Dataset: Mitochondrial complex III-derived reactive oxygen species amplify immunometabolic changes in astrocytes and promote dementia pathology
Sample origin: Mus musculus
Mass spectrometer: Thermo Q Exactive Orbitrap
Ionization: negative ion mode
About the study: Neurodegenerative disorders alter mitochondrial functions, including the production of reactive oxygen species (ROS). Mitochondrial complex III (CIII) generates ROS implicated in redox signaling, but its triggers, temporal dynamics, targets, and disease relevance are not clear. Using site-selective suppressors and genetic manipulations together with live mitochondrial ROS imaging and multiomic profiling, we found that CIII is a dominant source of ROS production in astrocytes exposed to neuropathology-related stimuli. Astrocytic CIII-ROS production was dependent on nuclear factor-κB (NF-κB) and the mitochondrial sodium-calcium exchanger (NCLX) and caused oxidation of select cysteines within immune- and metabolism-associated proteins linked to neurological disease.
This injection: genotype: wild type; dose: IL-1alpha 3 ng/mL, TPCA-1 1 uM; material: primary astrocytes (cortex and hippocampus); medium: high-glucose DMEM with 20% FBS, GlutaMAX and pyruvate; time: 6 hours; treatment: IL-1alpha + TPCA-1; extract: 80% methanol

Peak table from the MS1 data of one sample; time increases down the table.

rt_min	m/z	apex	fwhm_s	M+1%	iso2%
7.56	201.035	6.0e4	27	-	-
7.56	591.013	3.8e4	13	-	-
7.59	238.989	3.8e4	59	-	-
7.59	141.023	3.4e4	27	-	-
7.61	326.124	1.6e5	14	23	-
7.63	569.108	4.7e4	13	40	-
7.65	124.040	4.1e5	38	-	-
7.65	345.094	3.1e5	18	27	14
7.65	427.097	1.8e5	18	26	13
7.65	487.105	6.9e4	15	45	-
7.65	192.070	4.2e4	10	-	-
7.67	196.028	4.0e5	13	-	-
7.67	285.085	3.7e5	16	15	-
7.67	367.088	6.8e4	16	-	-
7.67	509.100	6.3e4	20	30	-
7.67	225.064	5.4e4	14	-	-
7.67	307.067	4.5e4	16	-	-
7.67	204.080	4.0e4	16	-	-
7.67	141.011	3.9e4	102	-	-
7.67	301.059	3.8e4	16	-	-
7.69	216.087	1.7e5	23	-	-
7.69	256.059	1.1e5	15	-	-
7.69	222.098	9.6e4	19	-	-
7.69	223.082	8.3e4	16	-	-
7.69	261.041	5.6e4	14	-	-
7.69	429.154	4.5e4	13	-	-
7.69	489.162	3.9e4	13	-	-
7.69	114.936	3.6e4	50	-	-
7.69	202.119	3.5e4	18	-	-
7.71	258.074	9.7e4	10	-	-
7.71	242.078	9.3e4	15	-	-
7.71	285.094	6.5e4	11	-	-
7.71	150.023	6.3e4	11	-	-
7.71	116.050	5.6e4	15	-	-
7.71	208.934	5.1e4	13	-	-
7.71	516.126	4.9e4	13	40	-
7.71	258.056	3.8e4	14	-	-
7.73	233.021	2.3e5	15	-	-
7.73	206.002	2.1e5	16	-	-
7.73	432.066	1.2e5	18	-	-
7.73	137.987	1.1e5	93	-	-
7.73	434.124	1.1e5	13	32	-
7.73	379.085	8.3e4	10	-	-
7.73	207.999	6.7e4	16	-	-
7.73	149.043	6.2e4	10	-	-
7.73	178.018	5.9e4	15	-	-
7.73	596.073	4.9e4	20	-	-
7.73	374.115	4.0e4	14	-	-
7.73	266.011	3.7e4	11	-	-
7.73	455.063	3.4e4	15	-	-
7.73	603.100	3.3e4	11	-	-
7.75	319.076	2.0e5	13	-	-
7.75	292.052	1.4e5	14	-	-
7.75	283.078	1.0e5	15	-	-
7.75	188.036	7.4e4	14	-	-
7.75	434.063	4.2e4	16	-	-
7.78	292.140	1.3e5	16	16	-
7.78	100.040	9.4e4	16	-	-
7.78	461.088	3.8e4	9	-	-
7.80	372.058	3.3e5	16	20	17
7.80	454.061	1.2e5	18	-	-
7.80	536.064	5.4e4	18	-	-
7.82	514.069	9.1e4	18	39	35
7.82	215.032	5.8e4	18	-	-
7.82	350.109	3.9e4	14	-	-
7.84	201.015	6.8e4	62	-	-
7.86	306.058	3.5e4	15	-	-
7.88	199.038	5.4e4	15	-	-
7.88	320.065	3.2e4	11	-	-
7.90	89.046	8.7e4	9	-	-
7.90	263.023	5.3e4	19	-	-
7.92	187.032	6.7e4	9	-	-
7.94	122.025	3.0e5	8	-	-
7.94	287.989	6.7e4	16	-	-
7.94	283.068	6.4e4	16	-	-
7.94	367.028	5.6e4	34	-	-
7.94	171.947	5.3e4	24	-	-
7.94	269.979	3.4e4	13	-	-
7.96	313.026	1.5e5	19	32	29
7.96	315.036	4.7e4	19	-	-
7.96	289.986	4.6e4	18	-	-
7.96	125.001	4.1e4	5	-	-
7.96	375.045	3.7e4	16	-	-
7.96	441.014	3.5e4	14	-	-
7.98	343.049	1.7e5	13	-	-
7.98	192.998	1.0e5	15	-	-
7.98	187.035	8.4e4	13	-	-
7.98	172.015	7.3e4	18	-	-
7.98	211.008	6.5e4	14	-	-
7.98	455.051	5.3e4	16	44	-
7.98	146.983	5.3e4	18	-	-
7.98	187.001	4.4e4	18	-	-
7.98	509.040	4.1e4	24	-	-
7.98	477.032	3.7e4	11	-	-
7.98	568.052	3.3e4	16	-	-
8.01	201.038	3.8e5	11	9	-
8.01	179.056	1.7e5	14	-	-
8.01	291.057	1.3e5	28	-	-
8.01	270.975	1.2e5	18	-	-
8.01	71.014	7.5e4	15	-	-
8.01	174.002	5.4e4	13	-	-
8.01	592.014	5.1e4	18	-	-
8.01	529.037	4.9e4	19	-	-
8.01	433.068	4.4e4	26	-	-
8.01	448.036	4.2e4	25	-	-
8.03	313.039	3.8e5	19	19	-
8.03	116.972	2.4e5	35	-	-
8.03	288.986	2.3e5	19	-	-
8.03	115.021	2.2e5	16	-	-
8.03	507.042	1.6e5	19	-	-
8.03	129.017	1.3e5	16	-	-
8.03	373.047	1.2e5	20	31	-
8.03	395.042	9.3e4	18	-	-
8.03	395.029	8.1e4	21	-	-
8.03	485.047	7.2e4	21	-	-
8.03	403.058	7.1e4	15	-	-
8.03	125.001	6.9e4	5	-	-
8.03	114.024	5.9e4	14	-	-
8.03	133.031	5.2e4	18	-	-
8.03	486.049	4.8e4	20	-	-
8.03	228.085	4.7e4	15	-	-
8.03	206.991	4.0e4	19	-	-
8.03	651.020	3.7e4	9	-	-
8.03	133.052	3.6e4	65	-	-
8.03	404.059	3.6e4	10	-	-
8.03	396.030	3.5e4	14	-	-
8.05	146.082	2.6e5	14	6	-
8.05	89.028	2.1e5	19	-	-
8.05	89.047	2.0e5	10	-	-
8.05	426.041	1.1e5	25	-	-
8.05	221.012	1.1e5	13	-	-
8.05	89.001	1.0e5	13	-	-
8.05	427.037	7.5e4	24	18	-
8.05	613.006	4.1e4	20	34	-
8.05	253.030	3.2e4	16	-	-
8.07	366.033	9.1e4	60	-	-
8.07	591.012	8.0e4	19	-	-
8.07	258.984	7.9e4	40	-	-
8.07	531.004	6.8e4	18	40	-
8.07	381.005	5.8e4	63	-	-
8.07	233.040	3.9e4	18	-	-
8.09	447.034	1.5e5	26	-	-
8.09	162.023	9.4e4	11	-	-
8.09	508.044	6.6e4	19	-	-
8.09	567.051	5.7e4	13	-	-
8.09	673.015	5.0e4	15	46	-
8.09	593.010	4.8e4	14	-	-
8.09	233.078	3.3e4	15	-	-
8.11	146.046	1.4e5	14	-	-
8.11	201.057	4.5e4	13	-	-
8.11	340.987	4.3e4	39	-	-
8.13	174.077	5.0e4	15	-	-
8.13	463.008	3.2e4	13	-	-
8.15	141.067	3.6e4	19	-	-
8.17	564.101	9.7e4	16	-	-
8.17	201.015	6.3e4	12	-	-
8.17	260.963	4.4e4	61	-	-
8.17	143.915	3.5e4	24	-	-
8.19	124.040	4.1e5	13	-	-
8.19	116.067	9.5e4	8	-	-
8.19	542.106	4.0e4	16	-	-
8.19	566.098	3.5e4	16	-	-
8.21	288.094	5.2e4	12	-	-
8.21	141.011	4.4e4	25	-	-
8.21	318.993	3.2e4	105	-	-
8.24	116.067	2.2e5	16	-	-
8.24	176.981	2.1e5	312	-	-
8.24	174.030	1.7e5	15	-	-
8.24	482.097	1.6e5	19	44	31
8.26	122.025	3.2e5	6	-	-
8.26	255.132	1.4e5	12	-	-
8.26	504.092	6.9e4	14	-	-
8.26	621.159	3.9e4	9	48	-
8.26	121.041	3.3e4	31	-	-
8.28	340.086	3.4e5	16	19	15
8.28	201.049	2.0e5	17	-	-
8.28	422.089	1.4e5	15	25	-
8.28	315.141	1.1e5	10	-	-
8.28	176.027	5.8e4	15	-	-
8.28	539.155	5.0e4	12	-	-
8.28	234.039	4.0e4	15	-	-
8.28	134.028	4.0e4	10	-	-
8.28	599.164	3.9e4	14	-	-
8.28	436.061	3.5e4	16	-	-
8.30	119.947	2.1e5	29	-	-
8.30	400.094	2.0e5	16	36	28
8.30	196.072	6.4e4	14	-	-
8.30	356.060	3.8e4	11	-	-
8.30	175.061	3.4e4	12	-	-
8.30	261.057	3.2e4	11	-	-
8.32	116.068	2.5e5	7	-	-
8.32	121.944	6.5e4	33	-	-
8.32	116.104	5.4e4	14	-	-
8.32	537.139	4.7e4	11	-	-
8.32	457.152	4.5e4	11	44	-
8.32	565.102	3.5e4	19	-	-
8.34	168.078	1.4e5	17	-	-
8.34	236.060	7.5e4	12	-	-
8.34	502.076	3.3e4	16	-	-
8.34	310.089	3.2e4	12	-	-
